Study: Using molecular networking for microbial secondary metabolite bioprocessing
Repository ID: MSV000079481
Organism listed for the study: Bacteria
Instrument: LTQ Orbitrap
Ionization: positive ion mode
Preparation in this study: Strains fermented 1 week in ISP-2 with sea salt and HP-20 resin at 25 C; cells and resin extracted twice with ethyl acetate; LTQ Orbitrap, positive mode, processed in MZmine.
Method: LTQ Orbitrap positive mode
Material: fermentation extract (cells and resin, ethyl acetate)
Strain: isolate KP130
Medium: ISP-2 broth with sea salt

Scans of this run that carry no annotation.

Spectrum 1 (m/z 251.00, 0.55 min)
Ion m/z	Height
77.0262	0.020
89.0613	0.023
98.9843	0.793
174.9921	1.000
204.2288	0.026
216.0186	0.027

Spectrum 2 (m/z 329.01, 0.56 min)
Ion m/z	Height
98.9843	0.144
174.9921	0.335
176.9892	0.152
251.0001	0.503
252.0034	0.067
252.9971	1.000
273.8185	0.077

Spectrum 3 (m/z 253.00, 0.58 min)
Ion m/z	Height
98.9843	1.000
143.8268	0.037
165.1638	0.043
174.9921	0.676
175.9954	0.065
176.9891	0.646
199.2218	0.044
204.2267	0.057
217.0008	0.039
244.9432	0.041

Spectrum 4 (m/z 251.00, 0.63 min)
Ion m/z	Height
68.9514	0.021
98.9843	0.767
131.0897	0.020
146.1812	0.021
174.9921	1.000
199.2263	0.027
204.2247	0.044
233.2239	0.020

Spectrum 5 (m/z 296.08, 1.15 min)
Ion m/z	Height
136.0620	0.758
143.0164	0.973
178.0726	0.258
199.2260	0.041
220.0832	0.088
248.0780	1.000
267.1342	0.060
273.8185	0.242
278.0710	0.975
278.1021	0.067

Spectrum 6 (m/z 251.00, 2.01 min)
Ion m/z	Height
63.0381	0.021
98.9843	0.785
103.8633	0.021
108.8994	0.022
140.0105	0.025
141.1514	0.023
174.9921	1.000
193.0034	0.033
215.0070	0.022
216.0186	0.029

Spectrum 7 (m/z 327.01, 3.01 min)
Ion m/z	Height
98.9843	0.101
174.9921	0.313
251.0000	1.000
273.8183	0.066

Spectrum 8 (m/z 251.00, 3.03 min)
Ion m/z	Height
69.9948	0.020
98.9842	0.711
155.0936	0.020
160.9463	0.020
174.9920	1.000
198.1680	0.021
199.2377	0.029
204.2253	0.026

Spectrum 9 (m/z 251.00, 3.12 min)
Ion m/z	Height
61.0878	0.021
89.0285	0.021
98.9842	0.745
124.9910	0.022
150.1860	0.020
170.1466	0.020
174.9921	1.000
199.2292	0.029
204.2298	0.032

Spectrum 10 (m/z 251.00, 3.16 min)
Ion m/z	Height
98.9843	0.658
138.0856	0.023
174.9922	1.000
175.0932	0.025
180.1411	0.026
189.7953	0.022
193.0031	0.029
199.2213	0.035
204.2311	0.024
216.0187	0.023

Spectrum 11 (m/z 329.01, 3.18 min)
Ion m/z	Height
98.9842	0.138
174.9921	0.328
176.9891	0.170
250.9999	0.533
252.0031	0.064
252.9970	1.000
273.8181	0.099

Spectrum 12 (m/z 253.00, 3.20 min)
Ion m/z	Height
94.8723	0.038
98.9843	1.000
114.9549	0.037
152.8047	0.041
174.9922	0.702
176.9892	0.593
195.7823	0.044
199.2250	0.069
204.2312	0.066
214.8277	0.038

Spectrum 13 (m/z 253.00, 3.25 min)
Ion m/z	Height
90.9748	0.039
98.9221	0.044
98.9843	1.000
173.8041	0.041
174.9921	0.809
175.9948	0.053
176.9891	0.666
199.2304	0.068
241.9122	0.041
243.2095	0.039

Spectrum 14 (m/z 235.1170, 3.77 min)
Ion m/z	Height
75.0441	0.044
117.0546	0.085
131.0702	0.087
161.0806	1.000
179.1066	0.105
189.1023	0.033
199.0965	0.053
207.1125	0.230
217.0973	0.055
217.1068	0.195

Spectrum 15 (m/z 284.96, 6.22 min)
Ion m/z	Height
125.0008	0.128
160.9776	0.149
186.9934	0.258
222.9701	1.000
248.9862	0.025
262.0883	0.037
267.1145	0.130

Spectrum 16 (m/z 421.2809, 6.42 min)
Ion m/z	Height
199.2307	0.024
204.2292	0.030
211.1443	1.000
252.1496	0.025
264.1032	0.023
273.8182	0.167
284.0779	0.034

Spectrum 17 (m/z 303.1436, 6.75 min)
Ion m/z	Height
143.0701	0.122
199.0963	1.000
199.2474	0.041
204.2281	0.038
252.1728	0.024
265.7519	0.022
265.8602	0.023
272.9560	0.023
273.8176	0.188
284.0777	0.037

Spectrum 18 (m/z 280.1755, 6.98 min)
Ion m/z	Height
141.0910	1.000
149.0233	0.553
150.0268	0.058
167.0340	0.023
205.0858	0.051
245.1381	0.593
263.1486	0.034
273.8182	0.070

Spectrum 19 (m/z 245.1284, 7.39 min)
Ion m/z	Height
70.0652	0.047
120.0808	0.730
131.0491	0.045
141.0911	0.021
200.1069	0.047
217.1332	1.000
228.1016	0.023

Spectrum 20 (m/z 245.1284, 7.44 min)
Ion m/z	Height
70.0652	0.046
120.0807	0.723
131.0491	0.039
141.0910	0.033
200.1068	0.039
217.1331	1.000
218.1365	0.022
228.1017	0.021

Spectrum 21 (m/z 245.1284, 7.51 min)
Ion m/z	Height
70.0653	0.046
120.0809	0.717
131.0493	0.040
141.0912	0.067
200.1072	0.044
217.1335	1.000
228.1021	0.023
245.1286	0.058

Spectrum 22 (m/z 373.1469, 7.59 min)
Ion m/z	Height
183.0626	0.151
213.0732	0.559
214.0766	0.034
269.0990	1.000
270.1026	0.077
273.8178	0.040

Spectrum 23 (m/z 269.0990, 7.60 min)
Ion m/z	Height
183.0627	1.000
184.0660	0.047
204.2296	0.024

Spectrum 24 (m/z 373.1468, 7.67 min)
Ion m/z	Height
183.0627	0.154
213.0732	0.564
214.0765	0.028
269.0990	1.000
270.1026	0.071
273.8183	0.030

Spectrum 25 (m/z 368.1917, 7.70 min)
Ion m/z	Height
143.0702	0.526
273.8182	0.024
333.1537	1.000
351.1644	0.395

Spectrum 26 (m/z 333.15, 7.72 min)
Ion m/z	Height
112.0673	0.053
143.0703	1.000
199.2309	0.078
204.2286	0.085
244.0589	0.052
252.1505	0.069
265.9623	0.059
273.8180	0.488
284.0786	0.076
329.3409	0.056

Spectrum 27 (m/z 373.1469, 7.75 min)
Ion m/z	Height
183.0627	0.150
213.0732	0.564
214.0764	0.026
269.0989	1.000
270.1025	0.061
273.8179	0.027

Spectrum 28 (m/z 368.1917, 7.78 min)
Ion m/z	Height
143.0700	0.500
333.1533	1.000
351.1639	0.401

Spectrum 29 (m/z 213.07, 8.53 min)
Ion m/z	Height
63.0906	0.055
85.9257	0.056
105.9561	0.053
123.9008	0.066
127.0364	1.000
148.0044	0.068
155.0436	0.059
157.9197	0.053
199.2322	0.106

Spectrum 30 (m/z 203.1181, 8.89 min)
Ion m/z	Height
120.0445	0.077
144.0445	0.075
160.0631	0.068
161.0709	1.000
161.0970	0.027
162.0742	0.058
189.1148	0.034
203.1178	0.341

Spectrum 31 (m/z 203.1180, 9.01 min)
Ion m/z	Height
120.0444	0.056
144.0444	0.047
160.0631	0.058
161.0708	0.706
187.0866	0.017
203.1177	1.000

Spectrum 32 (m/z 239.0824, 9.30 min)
Ion m/z	Height
113.0419	0.034
121.0286	0.034
196.0758	0.285
197.0791	0.253
199.2333	0.040
204.2242	0.064
211.0870	0.057
221.0711	0.109
222.0738	0.096
239.0815	1.000

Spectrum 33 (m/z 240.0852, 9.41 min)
Ion m/z	Height
122.0323	0.153
145.0396	0.163
196.0757	1.000
197.0792	0.940
199.2338	0.172
200.8606	0.152
204.2274	0.166
221.0703	0.264
222.0740	0.378
240.0848	0.848

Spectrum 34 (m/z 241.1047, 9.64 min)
Ion m/z	Height
127.0368	0.833
146.0241	0.169
197.0783	0.155
204.2243	0.077
212.0818	1.000
213.0853	0.101
222.0761	0.131
223.1339	0.078
223.1693	0.143
224.1281	0.715

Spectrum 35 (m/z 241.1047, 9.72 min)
Ion m/z	Height
127.0368	0.769
146.0238	0.255
197.0786	0.143
204.2246	0.056
212.0818	1.000
213.0854	0.136
222.0759	0.069
223.1326	0.057
223.1693	0.088
224.1281	0.506

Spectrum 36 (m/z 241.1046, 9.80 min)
Ion m/z	Height
127.0368	1.000
137.0574	0.104
146.0237	0.319
197.0785	0.185
199.2182	0.054
212.0818	0.944
213.0856	0.116
223.1333	0.060
223.1691	0.110
224.1280	0.620

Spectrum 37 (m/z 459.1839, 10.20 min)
Ion m/z	Height
183.0631	0.065
195.0630	0.069
213.0736	0.184
269.0995	0.825
270.1032	0.078
273.8183	0.045
299.1103	0.669
300.1134	0.065
355.1362	1.000
356.1396	0.127

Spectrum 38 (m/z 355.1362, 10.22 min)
Ion m/z	Height
183.0629	0.261
196.0669	0.022
199.2235	0.025
269.0993	1.000
270.1028	0.094
272.7351	0.030
273.0052	0.027
273.0531	0.024
273.8179	0.034
284.0782	0.031

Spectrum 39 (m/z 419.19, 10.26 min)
Ion m/z	Height
143.0704	1.000
179.0223	0.050
214.0909	0.051
252.1405	0.057
272.2705	0.080
272.9406	0.050
272.9967	0.061
273.0528	0.077
273.8191	0.103
284.0800	0.090

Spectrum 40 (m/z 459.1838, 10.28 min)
Ion m/z	Height
183.0627	0.060
195.0631	0.073
213.0733	0.151
269.0995	0.854
270.1030	0.068
273.8183	0.155
299.1100	0.674
300.1136	0.083
355.1360	1.000
356.1395	0.135

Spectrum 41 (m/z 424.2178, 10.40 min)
Ion m/z	Height
259.1175	0.195
273.8182	0.039
277.1281	0.079
315.1436	1.000
407.1905	0.861

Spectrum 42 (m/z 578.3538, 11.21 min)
Ion m/z	Height
155.0705	0.043
181.1590	0.050
191.0916	0.043
198.1852	0.774
259.1178	0.186
277.1283	0.220
345.1544	0.121
363.1650	1.000
364.1685	0.041
560.3430	0.122

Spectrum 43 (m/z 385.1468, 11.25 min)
Ion m/z	Height
195.0629	0.257
213.0734	0.765
281.0993	1.000
299.1100	0.979

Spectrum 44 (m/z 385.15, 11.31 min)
Ion m/z	Height
195.0630	0.191
199.2094	0.050
204.2279	0.049
213.0735	0.803
252.1244	0.047
273.8182	0.347
281.0995	1.000
284.0791	0.059
299.1100	0.959
329.3046	0.072

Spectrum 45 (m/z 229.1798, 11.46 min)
Ion m/z	Height
81.0700	0.102
95.0857	0.555
109.1013	0.139
151.1482	0.340
155.1068	0.137
169.1588	0.378
173.1173	0.093
193.1588	0.062
211.1693	1.000
229.1799	0.071

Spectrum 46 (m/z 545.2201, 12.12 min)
Ion m/z	Height
213.0735	0.117
269.0996	0.316
281.0996	0.124
299.1101	0.649
355.1361	0.994
356.1397	0.129
385.1470	0.654
386.1505	0.079
441.1730	1.000
442.1765	0.159

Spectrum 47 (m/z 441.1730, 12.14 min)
Ion m/z	Height
183.0625	0.064
195.0627	0.100
269.0995	0.775
270.1031	0.043
273.8184	0.197
281.0995	0.627
282.1031	0.056
329.3245	0.032
355.1360	1.000
356.1396	0.130

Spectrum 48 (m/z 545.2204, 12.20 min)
Ion m/z	Height
213.0738	0.112
269.0996	0.281
273.8182	0.191
299.1100	0.602
355.1361	0.980
356.1387	0.138
385.1470	0.624
386.1502	0.107
441.1731	1.000
442.1763	0.165

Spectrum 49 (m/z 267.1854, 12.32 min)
Ion m/z	Height
105.0699	1.000
163.1229	0.029
193.0859	0.184
267.1853	0.132

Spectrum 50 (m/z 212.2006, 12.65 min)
Ion m/z	Height
95.0855	0.043
114.0913	0.036
121.1011	0.063
128.1069	0.065
139.1116	0.037
142.1225	0.082
156.1381	0.081
177.1634	1.000
195.1738	0.821
212.2004	0.337

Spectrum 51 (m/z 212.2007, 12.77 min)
Ion m/z	Height
95.0855	0.044
114.0912	0.039
121.1011	0.061
128.1068	0.066
139.1116	0.041
142.1225	0.080
156.1381	0.079
177.1633	1.000
195.1738	0.811
212.2003	0.324

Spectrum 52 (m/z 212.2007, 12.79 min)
Ion m/z	Height
95.0854	0.046
114.0912	0.046
121.1011	0.058
128.1068	0.066
139.1115	0.038
142.1224	0.081
156.1380	0.076
177.1633	1.000
195.1738	0.845
212.2004	0.081

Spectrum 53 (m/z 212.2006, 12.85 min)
Ion m/z	Height
81.0699	0.030
95.0855	0.040
114.0913	0.035
121.1012	0.050
128.1069	0.063
139.1116	0.035
142.1225	0.078
156.1381	0.073
177.1634	1.000
195.1739	0.843

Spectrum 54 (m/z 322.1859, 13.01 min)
Ion m/z	Height
133.0861	0.027
155.0704	0.020
173.0809	0.096
201.1122	0.040
219.1227	0.485
259.1176	0.166
305.1593	1.000

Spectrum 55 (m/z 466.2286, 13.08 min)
Ion m/z	Height
259.1174	0.032
277.1281	0.039
345.1541	0.081
363.1648	0.237
364.1682	0.044
431.1910	0.067
449.2011	1.000
450.2046	0.136

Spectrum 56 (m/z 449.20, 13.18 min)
Ion m/z	Height
155.0704	0.290
173.0811	0.131
191.0916	0.143
241.1074	0.123
259.1176	0.515
277.1282	0.390
345.1544	0.636
363.1651	1.000
364.1685	0.097
431.1912	0.366

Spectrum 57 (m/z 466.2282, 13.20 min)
Ion m/z	Height
259.1176	0.029
277.1282	0.036
345.1543	0.076
363.1649	0.221
364.1685	0.036
431.1912	0.067
449.2012	1.000
450.2048	0.121

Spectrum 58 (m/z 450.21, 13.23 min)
Ion m/z	Height
155.0707	0.264
173.0813	0.112
191.0918	0.128
241.1077	0.106
259.1179	0.455
277.1286	0.367
345.1549	0.602
363.1655	1.000
364.1689	0.139
431.1918	0.356

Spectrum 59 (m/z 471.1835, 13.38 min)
Ion m/z	Height
195.0629	0.177
213.0735	0.213
281.0994	1.000
282.1030	0.052
299.1101	0.867
300.1134	0.048
367.1363	0.877
368.1399	0.066
385.1470	0.856
386.1503	0.064

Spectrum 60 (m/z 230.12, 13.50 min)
Ion m/z	Height
172.1122	0.087
177.1639	0.055
184.1123	0.191
202.1227	0.345
212.1072	0.698
212.2008	1.000

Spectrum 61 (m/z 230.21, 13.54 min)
Ion m/z	Height
172.1119	0.038
177.1636	0.057
184.1120	0.092
195.1741	0.093
202.1224	0.164
212.1069	0.318
212.2004	1.000
230.2111	0.050

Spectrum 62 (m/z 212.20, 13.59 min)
Ion m/z	Height
95.0855	0.042
114.0914	0.037
121.1011	0.059
128.1069	0.050
142.1226	0.058
156.1382	0.060
177.1635	1.000
184.1118	0.256
195.1738	0.991
212.2006	0.211

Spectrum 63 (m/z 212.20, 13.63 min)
Ion m/z	Height
95.0856	0.041
121.1012	0.057
128.1070	0.053
135.1168	0.037
142.1227	0.064
156.1382	0.064
177.1635	1.000
184.1119	0.082
195.1739	0.959
212.2006	0.238

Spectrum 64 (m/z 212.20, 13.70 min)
Ion m/z	Height
95.0856	0.043
114.0914	0.033
121.1012	0.060
128.1070	0.051
135.1168	0.036
142.1226	0.061
156.1382	0.066
177.1635	1.000
195.1738	0.916
212.2006	0.393

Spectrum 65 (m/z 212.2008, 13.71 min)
Ion m/z	Height
95.0856	0.049
114.0914	0.038
121.1012	0.062
128.1069	0.053
135.1168	0.038
142.1226	0.066
156.1382	0.074
177.1635	1.000
195.1739	0.870
212.2005	0.430

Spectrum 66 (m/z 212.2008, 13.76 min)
Ion m/z	Height
95.0855	0.045
121.1011	0.060
128.1069	0.057
135.1168	0.034
139.1116	0.033
142.1225	0.068
156.1381	0.082
177.1634	1.000
195.1738	0.862
212.2005	0.251

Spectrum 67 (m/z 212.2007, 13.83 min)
Ion m/z	Height
95.0855	0.044
114.0913	0.037
121.1011	0.065
128.1069	0.053
139.1116	0.038
142.1225	0.073
156.1381	0.081
177.1633	1.000
195.1737	0.819
212.2004	0.386

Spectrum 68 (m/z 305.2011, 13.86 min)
Ion m/z	Height
103.0543	0.038
105.0698	0.412
109.0760	0.032
110.0838	0.088
201.1381	1.000
202.1415	0.065
214.1462	0.075
273.8179	0.029
305.2004	0.029

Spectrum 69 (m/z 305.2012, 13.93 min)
Ion m/z	Height
103.0544	0.040
105.0700	0.408
106.0734	0.027
109.0762	0.031
110.0840	0.082
201.1385	1.000
202.1419	0.090
214.1466	0.073
273.8184	0.024
305.2010	0.096

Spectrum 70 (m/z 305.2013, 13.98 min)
Ion m/z	Height
103.0543	0.038
105.0700	0.420
106.0735	0.034
110.0840	0.069
155.0704	0.033
201.1386	1.000
202.1421	0.143
214.1464	0.077
219.1227	0.051
273.8187	0.084

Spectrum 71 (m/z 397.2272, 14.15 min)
Ion m/z	Height
187.0866	0.067
199.1230	1.000
200.1261	0.111
202.1101	0.160
273.8183	0.085
291.1855	0.466
292.1892	0.078
293.1647	0.852
294.1682	0.139
303.1855	0.303

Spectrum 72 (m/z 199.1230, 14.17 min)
Ion m/z	Height
51.9609	0.054
86.0455	0.060
103.0644	0.065
105.0700	1.000
106.0735	0.058
118.1184	0.059
146.1702	0.056
160.1177	0.055
163.1475	0.062
196.8491	0.058

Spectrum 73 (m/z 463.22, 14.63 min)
Ion m/z	Height
155.0704	0.109
259.1176	0.131
273.1334	0.131
273.8185	0.129
277.1283	0.146
291.1436	0.120
359.1700	0.476
363.1646	0.104
377.1808	1.000
445.2066	0.377

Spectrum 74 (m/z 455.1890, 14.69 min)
Ion m/z	Height
179.0680	0.033
195.0629	0.100
213.0735	0.201
265.1046	0.854
266.1078	0.087
273.8185	0.091
299.1101	0.988
300.1135	0.107
351.1413	1.000
352.1447	0.163

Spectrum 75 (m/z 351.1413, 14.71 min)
Ion m/z	Height
179.0679	0.154
252.1366	0.058
265.1045	1.000
266.1082	0.128
272.2807	0.048
272.2906	0.048
273.0516	0.064
273.8187	0.096
284.0781	0.063
329.3205	0.057

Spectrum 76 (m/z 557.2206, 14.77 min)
Ion m/z	Height
195.0631	0.114
281.0996	0.694
299.1104	0.560
367.1366	1.000
368.1402	0.117
385.1473	0.806
453.1735	0.888
454.1765	0.144
471.1841	0.801
472.1875	0.134

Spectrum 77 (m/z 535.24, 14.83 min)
Ion m/z	Height
155.0705	0.130
173.0810	0.033
241.1072	0.058
259.1176	0.134
277.1283	0.084
345.1543	0.397
363.1651	0.288
431.1912	0.361
449.2017	1.000
517.2278	0.338

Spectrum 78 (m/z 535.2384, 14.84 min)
Ion m/z	Height
155.0703	0.185
241.1069	0.085
259.1173	0.183
277.1279	0.109
345.1538	0.490
363.1647	0.362
431.1907	0.406
449.2012	1.000
450.2048	0.118
517.2273	0.353

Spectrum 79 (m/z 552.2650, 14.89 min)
Ion m/z	Height
259.1176	0.034
345.1543	0.109
363.1651	0.040
431.1911	0.082
449.2017	0.315
450.2052	0.093
517.2281	0.100
518.2316	0.039
535.2380	1.000
536.2413	0.182

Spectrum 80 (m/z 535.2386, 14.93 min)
Ion m/z	Height
155.0703	0.279
259.1174	0.262
277.1280	0.147
345.1540	0.557
346.1575	0.130
363.1648	0.450
431.1908	0.440
449.2013	1.000
450.2048	0.207
517.2273	0.344

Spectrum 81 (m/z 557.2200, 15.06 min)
Ion m/z	Height
195.0630	0.117
281.0995	0.721
299.1102	0.594
367.1365	1.000
368.1400	0.128
385.1469	0.811
453.1733	0.929
454.1766	0.144
471.1838	0.798
472.1873	0.127

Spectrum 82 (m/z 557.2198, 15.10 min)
Ion m/z	Height
195.0629	0.124
281.0993	0.721
299.1100	0.628
367.1362	1.000
368.1396	0.128
385.1468	0.832
453.1729	0.952
454.1764	0.133
471.1834	0.831
472.1869	0.137

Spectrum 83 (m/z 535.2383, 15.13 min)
Ion m/z	Height
155.0703	0.185
241.1070	0.083
259.1175	0.190
277.1281	0.111
345.1538	0.470
363.1646	0.339
431.1906	0.400
449.2011	1.000
450.2048	0.140
517.2272	0.366

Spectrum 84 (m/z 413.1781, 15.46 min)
Ion m/z	Height
195.0630	0.060
213.0735	0.368
214.0770	0.022
223.0942	0.477
224.0977	0.047
273.8186	0.039
299.1102	0.399
300.1134	0.040
309.1310	1.000
310.1342	0.129

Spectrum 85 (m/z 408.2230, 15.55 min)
Ion m/z	Height
219.1229	0.063
252.1397	0.077
259.1175	0.171
264.1032	0.059
273.8185	0.371
284.0773	0.070
305.1597	1.000
329.3264	0.062
390.4090	0.067
391.9895	0.067

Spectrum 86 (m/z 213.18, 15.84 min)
Ion m/z	Height
61.0929	0.027
75.0338	0.026
87.9827	0.029
120.0263	0.027
157.9537	0.027
177.1637	0.408
189.2159	0.032
195.1743	1.000
199.2298	0.035
204.2319	0.055

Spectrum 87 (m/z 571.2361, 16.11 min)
Ion m/z	Height
281.0998	0.281
295.1155	0.573
299.1104	0.437
313.1260	0.235
381.1525	0.948
385.1472	0.441
399.1627	0.479
467.1894	1.000
471.1840	0.256
485.1998	0.663

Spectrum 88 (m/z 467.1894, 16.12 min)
Ion m/z	Height
195.0631	0.097
209.0786	0.087
273.8187	0.070
281.0997	0.516
282.1031	0.045
295.1152	0.938
296.1187	0.096
367.1364	0.276
381.1523	1.000
382.1557	0.151

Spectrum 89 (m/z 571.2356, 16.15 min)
Ion m/z	Height
281.0994	0.274
295.1151	0.559
299.1100	0.385
313.1256	0.304
367.1362	0.275
381.1520	0.885
385.1468	0.326
399.1622	0.578
467.1887	1.000
485.1992	0.743

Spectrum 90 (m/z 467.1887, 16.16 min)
Ion m/z	Height
195.0628	0.097
209.0784	0.105
273.8186	0.083
281.0993	0.504
282.1025	0.046
295.1148	0.950
296.1183	0.085
367.1360	0.294
381.1518	1.000
382.1551	0.123

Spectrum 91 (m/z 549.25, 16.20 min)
Ion m/z	Height
155.0704	0.119
259.1177	0.086
273.1333	0.069
345.1543	0.145
359.1698	0.304
363.1649	0.129
377.1807	0.176
445.2066	0.373
463.2174	1.000
531.2432	0.339

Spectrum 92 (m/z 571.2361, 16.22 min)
Ion m/z	Height
281.0995	0.288
295.1151	0.387
299.1100	0.239
313.1257	0.395
367.1361	0.439
381.1521	0.626
399.1624	0.659
467.1888	1.000
468.1921	0.217
485.1994	0.759

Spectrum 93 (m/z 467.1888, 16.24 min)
Ion m/z	Height
195.0627	0.097
209.0778	0.074
273.8183	0.395
281.0994	0.602
295.1148	1.000
296.1193	0.100
367.1360	0.389
381.1520	0.946
382.1553	0.137
448.2382	0.075

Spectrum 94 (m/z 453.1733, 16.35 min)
Ion m/z	Height
195.0629	0.133
273.8185	0.062
281.0994	1.000
282.1027	0.094
367.1361	0.987
368.1398	0.123

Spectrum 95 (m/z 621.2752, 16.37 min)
Ion m/z	Height
241.1071	0.108
259.1175	0.163
277.1283	0.086
345.1542	0.556
363.1649	0.179
431.1909	0.457
449.2015	0.364
517.2278	0.467
535.2382	1.000
603.2643	0.584

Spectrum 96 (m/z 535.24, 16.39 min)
Ion m/z	Height
155.0704	0.091
191.0920	0.028
241.1068	0.059
259.1174	0.113
277.1281	0.065
345.1541	0.362
363.1650	0.236
431.1910	0.346
449.2015	1.000
517.2276	0.320

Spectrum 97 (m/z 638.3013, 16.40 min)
Ion m/z	Height
259.1176	0.025
277.1283	0.021
345.1544	0.149
363.1651	0.070
431.1912	0.108
449.2020	0.045
517.2282	0.115
535.2385	0.336
603.2649	0.179
621.2751	1.000

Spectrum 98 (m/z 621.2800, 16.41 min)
Ion m/z	Height
241.1071	0.095
259.1175	0.147
277.1280	0.075
345.1541	0.486
363.1649	0.178
431.1909	0.415
449.2015	0.328
517.2275	0.430
535.2380	1.000
603.2642	0.573

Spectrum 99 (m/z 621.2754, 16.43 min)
Ion m/z	Height
241.1072	0.170
259.1176	0.233
345.1541	0.752
363.1650	0.242
431.1911	0.557
449.2017	0.471
517.2278	0.506
535.2382	1.000
536.2416	0.245
603.2644	0.519

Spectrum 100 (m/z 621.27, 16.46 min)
Ion m/z	Height
241.1072	0.092
259.1178	0.160
277.1284	0.078
345.1545	0.552
363.1653	0.170
431.1914	0.465
449.2020	0.376
517.2283	0.471
535.2388	1.000
603.2650	0.573
